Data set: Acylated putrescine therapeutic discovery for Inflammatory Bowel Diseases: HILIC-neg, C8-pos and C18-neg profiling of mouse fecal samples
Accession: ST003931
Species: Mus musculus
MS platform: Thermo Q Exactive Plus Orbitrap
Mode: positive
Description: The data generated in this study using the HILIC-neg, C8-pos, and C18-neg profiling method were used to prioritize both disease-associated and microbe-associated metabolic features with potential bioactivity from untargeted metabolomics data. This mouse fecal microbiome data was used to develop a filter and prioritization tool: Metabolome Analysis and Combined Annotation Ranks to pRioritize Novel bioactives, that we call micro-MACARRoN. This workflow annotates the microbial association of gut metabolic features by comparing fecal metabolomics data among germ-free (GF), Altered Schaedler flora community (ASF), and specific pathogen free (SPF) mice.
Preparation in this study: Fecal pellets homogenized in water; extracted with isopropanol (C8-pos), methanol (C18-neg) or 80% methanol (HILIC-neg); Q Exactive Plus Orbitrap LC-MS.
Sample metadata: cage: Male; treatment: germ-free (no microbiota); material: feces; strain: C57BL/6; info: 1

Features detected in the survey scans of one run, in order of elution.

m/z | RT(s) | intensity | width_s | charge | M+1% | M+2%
417.186 | 234 | 2.6e5 | 3 | - | - | -
373.222 | 234 | 2.3e5 | 3 | - | - | -
225.185 | 234 | 2.1e5 | 22 | - | - | -
689.346 | 234 | 1.6e5 | 2 | 1 | 43 | -
356.279 | 235 | 8.3e5 | 3 | 1 | 20 | -
395.204 | 235 | 6.3e5 | 3 | 1 | 19 | -
517.331 | 235 | 3.9e5 | 2 | 1 | 33 | -
337.200 | 235 | 2.0e5 | 4 | - | - | -
229.180 | 235 | 1.9e5 | 7 | - | - | -
332.315 | 235 | 1.8e5 | 3 | - | - | -
239.127 | 235 | 2.4e5 | 4 | - | - | -
674.468 | 235 | 8.8e5 | 3 | 1 | 36 | 13
434.882 | 235 | 8.7e5 | 4 | 1 | 11 | 23
450.873 | 235 | 7.5e5 | 5 | 1 | 11 | -
449.911 | 235 | 5.6e5 | 4 | - | - | -
269.172 | 235 | 3.8e5 | 7 | - | - | -
270.242 | 235 | 3.7e5 | 6 | - | - | -
451.908 | 235 | 2.6e5 | 4 | - | - | -
463.927 | 235 | 2.0e5 | 4 | - | - | -
328.081 | 235 | 1.9e5 | 5 | - | - | -
665.952 | 235 | 1.8e5 | 4 | - | - | -
447.914 | 236 | 7.8e5 | 4 | - | - | -
546.309 | 236 | 7.0e5 | 3 | 1 | 25 | -
718.494 | 236 | 5.4e5 | 3 | 1 | 47 | -
456.864 | 236 | 5.2e5 | 4 | - | - | -
412.290 | 236 | 5.0e5 | 3 | 2 | 48 | -
270.206 | 236 | 4.1e5 | 6 | 1 | 16 | -
445.917 | 236 | 3.8e5 | 4 | - | - | -
338.267 | 236 | 2.9e5 | 7 | - | - | -
313.237 | 236 | 2.7e5 | 15 | 1 | 23 | -
762.520 | 236 | 2.4e5 | 3 | 1 | 44 | -
234.162 | 236 | 2.4e5 | 5 | - | - | -
466.352 | 236 | 1.9e5 | 3 | - | - | -
667.949 | 236 | 1.6e5 | 4 | - | - | -
434.303 | 236 | 6.1e5 | 2 | 2 | 40 | -
461.930 | 236 | 2.9e5 | 4 | - | - | -
441.369 | 236 | 2.1e5 | 2 | - | - | -
387.193 | 236 | 6.2e5 | 3 | 1 | 26 | -
409.175 | 236 | 3.8e5 | 3 | 1 | 23 | -
240.232 | 236 | 3.5e5 | 6 | - | - | -
399.272 | 236 | 3.1e5 | 8 | 1 | 25 | -
478.329 | 236 | 2.5e5 | 3 | 2 | 58 | -
440.337 | 236 | 2.0e5 | 4 | 1 | 32 | -
456.818 | 237 | 1.9e5 | 3 | - | - | -
702.407 | 237 | 1.6e5 | 3 | 1 | 48 | -
265.216 | 237 | 2.1e5 | 5 | - | - | -
221.154 | 237 | 2.1e5 | 12 | - | - | -
286.274 | 238 | 3.3e5 | 7 | - | - | -
257.174 | 238 | 2.3e5 | 6 | - | - | -
453.368 | 238 | 8.2e5 | 4 | - | - | -
265.156 | 238 | 1.7e5 | 4 | - | - | -
702.463 | 238 | 1.7e5 | 5 | - | - | -
568.311 | 239 | 5.4e5 | 5 | 1 | 32 | -
544.312 | 239 | 1.8e5 | 3 | 1 | 38 | -
439.353 | 239 | 6.7e5 | 3 | 1 | 37 | -
492.327 | 239 | 1.8e5 | 4 | 2 | 52 | -
387.358 | 239 | 2.1e5 | 3 | - | - | -
335.219 | 239 | 3.5e5 | 9 | - | - | -
386.254 | 239 | 1.7e5 | 3 | - | - | -
408.395 | 240 | 6.4e5 | 3 | 1 | 26 | -
327.253 | 240 | 2.2e5 | 9 | - | - | -
946.528 | 240 | 7.5e5 | 3 | 1 | 57 | 19
412.305 | 240 | 2.1e5 | 6 | 1 | 29 | -
525.307 | 240 | 1.8e5 | 3 | 1 | 37 | -
776.536 | 240 | 2.6e5 | 3 | 1 | 43 | -
493.281 | 240 | 1.8e5 | 4 | - | - | -
388.342 | 240 | 7.2e5 | 11 | - | - | -
732.510 | 240 | 5.9e5 | 3 | 1 | 40 | 12
295.226 | 240 | 4.1e5 | 12 | 1 | 20 | -
330.264 | 240 | 2.9e5 | 7 | 1 | 22 | -
331.188 | 240 | 2.7e5 | 5 | 1 | 24 | -
254.248 | 240 | 2.1e5 | 7 | - | - | -
238.144 | 241 | 9.5e5 | 3 | 1 | 18 | -
410.324 | 241 | 9.5e5 | 10 | 1 | 28 | -
441.311 | 241 | 6.5e5 | 3 | 2 | 45 | -
419.298 | 241 | 6.4e5 | 3 | 2 | 53 | -
367.245 | 241 | 5.5e5 | 7 | 1 | 18 | -
485.338 | 241 | 4.9e5 | 3 | 2 | 45 | -
402.231 | 241 | 4.4e5 | 3 | 1 | 25 | -
507.351 | 241 | 3.1e5 | 2 | 2 | 40 | -
594.161 | 241 | 2.1e5 | 3 | 1 | 46 | -
375.272 | 241 | 1.7e5 | 3 | - | - | -
820.562 | 241 | 1.6e5 | 3 | 1 | 61 | -
463.324 | 241 | 5.6e5 | 3 | 2 | 57 | -
397.285 | 241 | 4.8e5 | 3 | 2 | 58 | -
308.221 | 241 | 3.1e5 | 6 | 1 | 25 | -
458.348 | 241 | 2.9e5 | 3 | 1 | 29 | -
291.195 | 241 | 2.4e5 | 6 | 1 | 20 | -
388.772 | 241 | 1.9e5 | 3 | 2 | 58 | -
315.135 | 241 | 1.8e5 | 3 | - | - | -
364.283 | 241 | 2.6e5 | 12 | - | - | -
358.295 | 241 | 1.7e5 | 5 | - | - | -
389.345 | 241 | 1.7e5 | 11 | - | - | -
346.312 | 241 | 1.7e5 | 8 | - | - | -
346.331 | 241 | 4.7e5 | 3 | 1 | 19 | -
228.268 | 242 | 9.6e5 | 6 | - | - | -
344.316 | 242 | 4.4e5 | 8 | - | - | -
394.295 | 242 | 4.0e5 | 6 | 1 | 24 | -
582.327 | 242 | 2.4e5 | 3 | 1 | 36 | -
288.253 | 242 | 2.2e5 | 6 | - | - | -
